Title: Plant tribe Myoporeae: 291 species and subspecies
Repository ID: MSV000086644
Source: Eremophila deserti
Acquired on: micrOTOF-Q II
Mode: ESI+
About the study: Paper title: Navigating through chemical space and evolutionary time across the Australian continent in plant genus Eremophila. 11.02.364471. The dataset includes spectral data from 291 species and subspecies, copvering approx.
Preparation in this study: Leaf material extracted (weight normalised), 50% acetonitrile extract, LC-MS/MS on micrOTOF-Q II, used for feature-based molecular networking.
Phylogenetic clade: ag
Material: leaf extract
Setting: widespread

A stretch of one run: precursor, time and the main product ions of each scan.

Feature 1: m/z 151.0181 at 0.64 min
68.982 999
128.017 467
110.008 462
86.993 300
82.014 244
66.018 242
69.984 172
96.992 129
70.979 101
100.025 94

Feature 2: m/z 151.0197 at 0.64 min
68.982 999
110.010 420
86.992 345
128.020 316
66.018 291
82.013 197
69.982 161
96.988 148
70.980 79
111.013 60

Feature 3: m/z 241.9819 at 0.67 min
84.959 999
182.962 219
200.968 176
138.979 141
218.985 129
201.983 120
155.978 92
172.977 91
126.974 77
220.989 68

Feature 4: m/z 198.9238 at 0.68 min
84.959 999
68.981 107
128.023 105
112.008 65
114.956 60
82.016 56
147.089 55
111.006 50

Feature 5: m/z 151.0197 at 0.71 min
68.982 999
110.009 507
86.992 292
66.019 270
82.014 259
128.020 251
70.981 141
69.982 109
111.010 101
96.989 88

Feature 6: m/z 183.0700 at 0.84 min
69.032 999
85.029 393
83.049 264
99.044 109
103.040 102
71.048 66
111.046 65
70.042 64
87.044 63
79.057 53

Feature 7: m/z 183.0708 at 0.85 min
69.033 999
83.049 453
85.029 419
65.041 135
99.046 116
87.046 109
81.032 74
86.031 56
111.047 49
84.049 47

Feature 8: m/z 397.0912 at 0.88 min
205.071 999
235.057 670
217.049 615
203.050 528
233.072 221
191.064 185
99.056 163
379.109 147

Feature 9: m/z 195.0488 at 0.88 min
121.065 999
91.054 542
77.038 465
93.071 376
79.053 229
103.054 205
149.062 198
105.069 109
81.065 106
131.050 95

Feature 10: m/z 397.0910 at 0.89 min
217.049 999
235.067 752
205.069 638
203.051 407
185.039 311
188.063 244
85.025 219
165.102 213
379.091 194
191.074 160

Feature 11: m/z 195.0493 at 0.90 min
121.064 999
91.055 501
77.038 450
103.054 314
93.071 294
149.060 287
81.032 119
81.070 105
79.056 85
105.070 76

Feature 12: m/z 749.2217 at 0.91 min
195.065 999
213.075 871
177.055 106
149.061 98
214.081 97
196.068 85
167.071 71
357.118 47
375.127 32
339.107 28
